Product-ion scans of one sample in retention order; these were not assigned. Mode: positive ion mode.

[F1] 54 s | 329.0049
m/z:
91.0431 94.9300 99.0640 148.9521 222.9831 227.1270 238.9711 240.9491 276.8760 295.1840
int:
100 7 49 33 18 16 14 43 7 10

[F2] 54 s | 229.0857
m/z:
54.9851 57.0430 68.9691 72.9820 100.0001 108.0730 109.0920 115.0810 122.9470 150.9130
int:
8 5 24 5 100 21 4 11 4 5

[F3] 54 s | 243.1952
m/z:
54.9580 57.0081 68.9871 71.0661 98.9850 102.0311 105.0271 112.9850 187.0771 225.1330
int:
100 37 41 50 30 36 34 69 48 61

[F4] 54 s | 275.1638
m/z:
56.9630 85.0800 95.0181 105.1341 107.1170 122.9630 145.0800 202.9240 215.1890 257.1081
int:
64 40 48 52 59 57 43 41 56 100

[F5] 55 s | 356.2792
m/z:
72.9960 85.0361 90.9781 91.9630 249.2431 268.9510 284.9830 286.0661 302.9531 304.0620
int:
57 13 100 37 12 11 41 66 17 38

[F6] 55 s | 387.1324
m/z:
149.0000 167.0220 221.1071 223.0931 224.9840 225.9341 227.0770 239.0520 241.0840 301.0820
int:
23 26 27 44 67 25 100 26 45 33

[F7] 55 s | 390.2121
m/z:
91.0201 99.0631 129.0830 142.1350 186.9301 225.9450 270.3380 284.9431 355.1880 372.9820
int:
38 28 34 43 25 50 33 42 100 36

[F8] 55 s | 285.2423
m/z:
54.9730 56.9450 71.0400 88.0190 99.0930 142.0460 142.9610 144.1331 159.9160 268.9311
int:
28 58 26 36 66 46 60 58 32 100

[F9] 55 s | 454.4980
m/z:
100.9950 154.9260 185.1131 210.2420 225.9841 253.0560 325.3511 328.9380 372.2770 436.1020
int:
68 36 49 100 44 44 39 38 39 46

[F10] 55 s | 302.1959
m/z:
56.9530 80.9970 95.1201 99.0380 100.0170 213.0041 242.9700 247.1411 256.8741 285.0441
int:
29 21 28 100 33 25 20 25 23 49

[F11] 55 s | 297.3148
m/z:
54.9771 57.0241 73.0140 86.9481 91.0710 226.1580 227.0770 227.9771 229.9050 283.8811
int:
25 29 29 23 46 58 42 100 28 45

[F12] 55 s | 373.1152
m/z:
73.0200 91.0680 151.0020 168.9981 284.8840 285.2180 285.9930 286.9460 355.1490 356.9960
int:
100 73 18 19 19 25 24 96 34 51

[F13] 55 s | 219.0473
m/z:
57.0061 72.9731 74.9991 91.0331 93.0460 95.0411 105.0640 142.9550 179.0551 206.8450
int:
2 100 5 92 3 11 4 3 4 3

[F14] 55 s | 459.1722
m/z:
148.9391 149.9840 167.0110 222.0711 225.0460 226.0341 238.9820 240.1080 298.9781 300.0080
int:
43 33 36 63 100 59 57 68 46 66

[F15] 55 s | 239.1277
m/z:
56.9590 72.9850 89.0301 91.0960 95.0691 105.0460 109.0360 119.0100 123.0700 221.0251
int:
12 40 16 47 10 20 12 8 13 100

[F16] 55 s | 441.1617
m/z:
99.1020 100.0720 184.0390 211.8700 215.9030 334.7180 351.9290 353.1570 379.4030 424.0170
int:
100 22 8 8 11 8 14 41 9 8

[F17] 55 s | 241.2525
m/z:
54.9611 56.9450 68.9450 81.0530 83.1120 97.0730 156.9890 159.0200 185.0930 223.0260
int:
58 100 49 48 41 50 41 39 37 73

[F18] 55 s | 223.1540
m/z:
72.9670 74.0510 74.9581 91.0060 92.0110 93.0461 148.9641 177.0730 204.9560 209.1080
int:
26 4 11 31 5 15 100 9 6 14

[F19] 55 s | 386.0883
m/z:
91.0850 167.0030 221.0710 222.1331 224.9270 226.0461 239.0700 239.9830 296.0600 300.0630
int:
20 25 24 49 79 100 36 44 24 30

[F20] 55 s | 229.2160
m/z:
54.9160 69.1021 83.0710 95.0270 100.0340 108.0360 113.9820 115.0210 150.8890 211.1781
int:
25 33 10 12 100 63 20 14 8 8

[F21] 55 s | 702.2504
m/z:
148.9980 223.0520 225.1220 226.9961 295.0770 297.2180 300.8480 369.8300 645.2841 702.2530
int:
59 100 65 64 61 64 83 87 67 70

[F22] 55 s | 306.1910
m/z:
56.9200 59.0040 98.9000 121.0291 148.9560 150.9931 159.0620 163.0441 213.0640 229.1330
int:
9 12 12 100 11 9 9 7 38 7

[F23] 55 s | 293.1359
m/z:
56.9471 58.9310 101.0701 109.0851 122.9830 148.9391 175.1051 237.2270 247.1110 275.2560
int:
11 7 100 5 13 16 6 6 5 6

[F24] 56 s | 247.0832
m/z:
58.9960 69.0610 106.9641 123.0680 144.9570 159.0711 173.0390 219.1040 224.0530 229.1550
int:
51 50 55 39 41 50 61 39 100 78

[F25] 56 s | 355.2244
m/z:
73.0550 74.8790 83.0580 91.0230 268.9120 284.9670 285.6951 287.2131 337.1620 339.0750
int:
69 5 2 81 16 100 2 2 2 3

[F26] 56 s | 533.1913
m/z:
148.8961 166.9290 167.9590 221.0320 225.0420 227.0800 239.0930 241.1450 295.0921 299.0570
int:
39 48 44 89 81 43 100 49 34 45

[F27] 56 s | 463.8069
m/z:
73.0670 90.9590 148.9960 222.8291 343.0020 358.9980 359.8040 360.9550 408.1000 431.0800
int:
10 18 8 7 24 16 19 100 11 52

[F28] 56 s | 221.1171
m/z:
72.9741 74.0210 74.9700 87.0570 91.0150 92.0500 94.9830 161.9791 180.1260 204.1100
int:
95 56 3 5 100 58 3 6 4 27

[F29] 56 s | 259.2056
m/z:
55.0011 71.0141 95.0050 101.0680 111.0371 128.9320 158.8750 166.9080 213.1300 215.0470
int:
69 37 39 65 100 59 53 44 45 64

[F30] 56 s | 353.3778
m/z:
56.9040 58.9001 71.0190 83.0800 85.0970 98.9861 100.0001 111.1001 159.0260 283.2190
int:
63 25 45 47 55 100 28 52 28 20

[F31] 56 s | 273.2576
m/z:
56.9660 95.1170 146.9571 185.0121 186.9640 197.1650 199.1091 214.9730 231.0620 255.0790
int:
27 32 17 17 16 21 24 38 21 100

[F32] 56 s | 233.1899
m/z:
54.9750 56.9610 58.9420 69.0570 93.0981 95.0430 131.0820 191.1980 214.8730 215.1910
int:
47 100 90 57 51 76 57 63 48 84

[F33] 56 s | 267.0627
m/z:
56.9571 71.0521 81.0590 84.9560 95.0251 97.0750 98.9670 109.1230 136.9341 249.0981
int:
100 39 40 36 61 41 82 43 37 68

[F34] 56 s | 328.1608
m/z:
56.9100 72.9590 85.0331 91.1261 99.0031 154.0471 221.0010 225.1480 233.9660 239.0450
int:
6 6 4 7 23 4 67 28 9 100

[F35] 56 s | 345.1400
m/z:
109.0950 120.9381 204.0100 207.1410 222.0780 283.1731 326.9521 327.6770 328.3010 345.1411
int:
3 3 18 3 70 4 5 4 12 100

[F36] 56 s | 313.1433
m/z:
54.9350 71.0850 81.0760 91.0451 92.1030 121.1370 139.0591 148.9570 203.0700 226.1870
int:
66 39 40 72 38 35 100 53 95 80

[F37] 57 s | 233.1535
m/z:
57.0161 59.0150 68.9100 95.0030 104.9840 121.1410 159.0740 163.0121 215.0750 218.8620
int:
84 95 60 72 61 100 53 62 99 61

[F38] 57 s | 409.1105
m/z:
70.9990 85.1141 192.7841 225.1191 229.0220 230.8901 271.0330 296.9051 363.2770 391.2040
int:
8 5 7 4 100 5 80 5 5 5

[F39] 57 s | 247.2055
m/z:
56.9910 80.9260 100.0960 121.0841 159.0790 187.1831 201.0391 223.8441 224.2081 229.1161
int:
47 49 71 57 75 65 50 77 90 100

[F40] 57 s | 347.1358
m/z:
57.0010 83.0300 108.1101 149.1200 224.0120 247.1241 258.8400 285.2410 301.2980 318.9801
int:
54 43 100 33 43 39 70 38 54 50

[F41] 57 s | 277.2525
m/z:
56.9450 133.0160 156.8950 160.9910 170.9930 178.9751 183.0850 221.1250 235.1990 259.2470
int:
26 15 33 13 10 11 19 24 100 10

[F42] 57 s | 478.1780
m/z:
149.0250 221.0870 223.0540 225.0060 226.9960 239.0771 241.0741 297.1530 301.0310 371.1420
int:
56 59 68 78 81 81 81 68 100 98

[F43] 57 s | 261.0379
m/z:
54.9610 56.9611 104.9500 118.9561 123.1060 135.0011 158.9960 159.8760 215.8820 243.1330
int:
46 100 49 53 48 61 72 44 77 58

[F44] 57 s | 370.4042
m/z:
73.0050 148.9671 149.9451 166.9630 168.0040 281.0710 282.1330 299.1380 300.0771 328.0890
int:
8 86 63 78 52 10 19 33 100 16

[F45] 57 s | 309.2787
m/z:
58.9011 84.9810 111.0450 117.0020 122.9500 139.0650 175.0710 197.2290 248.9161 291.2581
int:
100 7 3 10 14 5 5 3 3 10

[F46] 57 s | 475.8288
m/z:
149.0750 166.9330 221.0450 225.0850 226.9191 239.0291 280.9661 295.1090 299.0080 369.1660
int:
54 44 63 93 14 100 17 67 74 83

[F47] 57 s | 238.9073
m/z:
73.0061 89.0390 91.0421 105.0550 132.9460 148.9710 162.9850 166.9090 211.1451 221.0441
int:
44 15 43 12 6 6 8 6 7 100

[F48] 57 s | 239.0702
m/z:
72.9651 74.0510 89.1180 90.8810 105.9711 139.9420 158.1071 222.0360 223.1531 229.9430
int:
40 19 21 29 11 12 12 100 14 10

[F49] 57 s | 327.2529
m/z:
98.9430 152.1330 153.0560 170.9801 174.9261 215.2261 228.0860 229.0720 233.0060 251.0220
int:
100 6 20 7 14 7 8 7 43 20

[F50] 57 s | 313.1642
m/z:
54.9071 56.9390 81.0571 91.0431 92.0041 99.1210 149.0300 149.9890 225.0930 226.0610
int:
85 7 45 100 54 12 44 31 97 8

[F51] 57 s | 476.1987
m/z:
223.1430 225.9520 226.9821 228.1680 239.0511 239.9960 241.9590 298.0460 301.9890 372.1620
int:
65 72 100 61 62 58 56 58 62 72

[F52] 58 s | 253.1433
m/z:
56.9180 69.0720 80.9840 95.0610 99.0620 109.0360 123.1140 141.0630 178.9480 197.1020
int:
39 21 22 24 100 21 38 84 31 85

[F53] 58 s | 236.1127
m/z:
56.9021 59.0071 81.0710 95.0110 109.0990 111.0290 121.0190 179.0440 201.1801 220.1110
int:
48 100 52 67 71 48 66 53 47 58

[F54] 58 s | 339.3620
m/z:
56.8911 69.0090 71.0061 83.0331 97.0030 111.1260 123.1271 125.1181 163.1801 282.9831
int:
100 52 65 42 40 27 27 25 20 22

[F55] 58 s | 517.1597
m/z:
73.0160 91.0310 221.0330 225.0290 226.9320 239.0170 295.2190 355.0260 358.8150 499.0031
int:
10 13 100 89 9 55 9 21 13 12

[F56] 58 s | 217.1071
m/z:
76.9900 95.1060 105.0080 140.9241
int:
19 100 15 32

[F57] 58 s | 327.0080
m/z:
57.0070 72.9170 90.9990 99.0060 152.9150 221.0240 224.9830 227.0471 234.0530 239.0370
int:
5 7 5 24 4 64 42 7 4 100

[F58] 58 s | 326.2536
m/z:
56.9760 59.0681 71.0320 85.0811 88.1100 95.0150 121.1200 183.0130 227.2091 308.0130
int:
32 100 23 17 35 13 31 33 12 20

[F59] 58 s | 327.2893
m/z:
85.0090 94.9020 99.0020 151.9871 152.9771 171.0240 174.9410 229.1260 233.0000 250.9520
int:
6 11 100 6 25 9 15 7 40 22

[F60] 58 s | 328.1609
m/z:
99.0011 128.9900 174.9611 176.9080 186.8141 221.0600 222.1010 226.1100 239.1760 240.0800
int:
100 3 10 5 4 5 12 7 6 15

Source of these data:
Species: Homo sapiens
MS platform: Orbitrap Eclipse
Sample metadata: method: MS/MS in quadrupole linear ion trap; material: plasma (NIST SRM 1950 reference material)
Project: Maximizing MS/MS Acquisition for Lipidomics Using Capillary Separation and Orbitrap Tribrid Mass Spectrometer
